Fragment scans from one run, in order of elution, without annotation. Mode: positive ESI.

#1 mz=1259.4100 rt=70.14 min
580.929 (262), 655.780 (489), 656.873 (581), 657.840 (90), 678.989 (847), 680.005 (999), 683.895 (97), 698.844 (123), 699.883 (118), 1241.595 (241)

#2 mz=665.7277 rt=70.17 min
608.786 (172), 609.699 (827), 630.864 (176), 647.004 (524), 647.934 (999), 648.961 (494)

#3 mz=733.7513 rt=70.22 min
156.195 (170), 184.150 (167), 578.876 (108), 620.870 (136), 677.868 (509), 687.092 (95), 698.007 (142), 715.013 (496), 716.018 (999), 717.051 (248)

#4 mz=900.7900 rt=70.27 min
599.817 (71), 600.764 (228), 601.759 (353), 602.764 (362), 603.781 (316), 866.126 (68), 882.195 (50), 883.106 (340), 884.054 (999), 884.778 (43)

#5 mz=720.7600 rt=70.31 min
367.405 (53), 465.695 (43), 606.870 (110), 607.858 (72), 662.954 (43), 665.087 (54), 685.963 (254), 702.094 (111), 703.115 (490), 703.973 (999)

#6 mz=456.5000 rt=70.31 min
261.824 (25), 269.301 (30), 300.326 (272), 301.329 (999), 302.332 (988), 339.378 (47), 340.383 (76), 342.810 (26), 380.139 (27), 456.500 (130)

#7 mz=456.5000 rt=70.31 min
303.966 (235), 310.714 (325), 353.806 (195), 367.684 (635), 372.421 (140), 382.434 (143), 387.787 (112), 396.414 (312), 409.669 (145), 410.695 (999)

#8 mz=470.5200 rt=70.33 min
338.377 (122), 339.381 (401), 340.386 (234), 341.396 (193), 342.400 (67), 356.388 (140), 357.391 (501), 358.394 (225), 425.490 (25), 470.519 (999)

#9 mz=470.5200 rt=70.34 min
343.409 (31), 359.658 (38), 382.463 (31), 410.310 (32), 413.723 (90), 414.679 (50), 424.755 (98), 425.678 (999), 426.667 (276), 451.920 (26)

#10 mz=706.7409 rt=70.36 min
184.210 (48), 508.792 (47), 538.848 (213), 648.988 (107), 653.954 (134), 671.090 (68), 671.977 (999), 688.006 (133), 689.025 (474), 689.963 (486)

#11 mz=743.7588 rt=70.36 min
491.670 (57), 533.736 (56), 617.811 (55), 673.907 (56), 683.818 (57), 685.943 (74), 687.909 (91), 707.982 (110), 725.041 (73), 725.972 (999)

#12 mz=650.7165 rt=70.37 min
153.165 (32), 301.097 (77), 590.912 (34), 606.986 (26), 620.939 (33), 632.909 (488), 633.898 (999)

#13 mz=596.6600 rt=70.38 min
352.678 (64), 577.984 (999), 578.955 (120)

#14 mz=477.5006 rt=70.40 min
137.080 (53), 150.877 (76), 351.390 (58), 379.690 (126), 419.511 (280), 421.478 (162), 432.414 (64), 459.664 (999), 461.537 (79), 469.396 (83)

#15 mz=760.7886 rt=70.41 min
184.122 (595), 700.823 (48), 702.955 (58), 704.974 (158), 715.027 (52), 724.981 (69), 726.080 (83), 742.123 (53), 743.043 (779), 744.018 (999)

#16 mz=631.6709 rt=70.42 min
151.164 (78), 365.412 (101), 435.695 (114), 463.714 (100), 477.679 (106), 505.732 (104), 519.714 (126), 533.812 (96), 547.796 (119), 613.856 (999)

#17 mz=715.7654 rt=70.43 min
445.361 (236), 582.874 (78), 583.920 (111), 602.982 (43), 657.892 (55), 659.980 (67), 680.005 (58), 696.984 (220), 697.965 (999), 698.931 (79)

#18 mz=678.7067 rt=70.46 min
579.840 (34), 585.803 (51), 590.995 (72), 594.896 (39), 622.747 (63), 643.950 (64), 648.998 (39), 659.932 (625), 660.926 (999), 661.868 (537)

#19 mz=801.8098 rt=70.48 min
545.667 (27), 741.942 (35), 745.955 (999), 746.833 (27), 756.053 (80), 766.003 (52), 770.018 (29), 783.365 (43), 784.045 (454), 784.938 (46)

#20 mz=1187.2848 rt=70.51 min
296.331 (37), 352.392 (35), 580.638 (971), 581.641 (180), 582.643 (103), 594.653 (999), 606.653 (75), 607.657 (196), 608.667 (928), 636.703 (36)

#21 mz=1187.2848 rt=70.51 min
552.854 (34), 580.841 (913), 581.815 (204), 582.797 (91), 594.832 (864), 595.461 (28), 606.832 (88), 607.866 (210), 608.853 (999), 636.898 (56)

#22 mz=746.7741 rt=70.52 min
184.134 (103), 605.748 (289), 687.000 (48), 688.905 (53), 690.928 (76), 704.905 (45), 710.930 (132), 728.085 (51), 729.015 (999), 729.956 (155)

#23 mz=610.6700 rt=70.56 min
352.677 (97), 353.691 (126), 592.057 (999), 593.087 (68)

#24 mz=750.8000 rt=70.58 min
688.078 (76), 689.962 (129), 698.006 (94), 707.661 (213), 715.071 (142), 715.969 (852), 717.048 (70), 732.043 (133), 733.012 (999), 733.980 (746)

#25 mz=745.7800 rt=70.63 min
604.831 (145), 670.051 (36), 686.083 (38), 688.010 (55), 689.903 (240), 704.044 (43), 709.977 (142), 727.131 (71), 727.990 (999), 728.937 (64)

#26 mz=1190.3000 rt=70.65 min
296.330 (28), 580.638 (543), 581.641 (967), 582.643 (480), 608.668 (509), 609.672 (999), 610.675 (536)

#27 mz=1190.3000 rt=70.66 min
580.874 (522), 581.854 (911), 582.840 (478), 595.922 (21), 608.880 (483), 609.895 (999), 610.877 (559)

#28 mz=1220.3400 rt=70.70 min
592.660 (30), 608.668 (171), 609.672 (714), 610.675 (999), 611.678 (651), 612.682 (180)

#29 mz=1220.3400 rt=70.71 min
608.890 (168), 609.900 (659), 610.877 (999), 611.874 (659), 612.869 (173)

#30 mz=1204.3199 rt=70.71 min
282.315 (102), 296.330 (139), 297.333 (106), 352.392 (157), 594.653 (556), 595.657 (968), 596.659 (478), 608.668 (500), 609.672 (999), 610.675 (666)

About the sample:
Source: Homo sapiens
Instrument: LTQ Orbitrap Velos
Sample: treatment: mock infection; method: lipidomics LC-MS/MS positive mode, HSS T3 column, LTQ Orbitrap Velos; time: 0 h; material: primary human airway epithelial cells
Project: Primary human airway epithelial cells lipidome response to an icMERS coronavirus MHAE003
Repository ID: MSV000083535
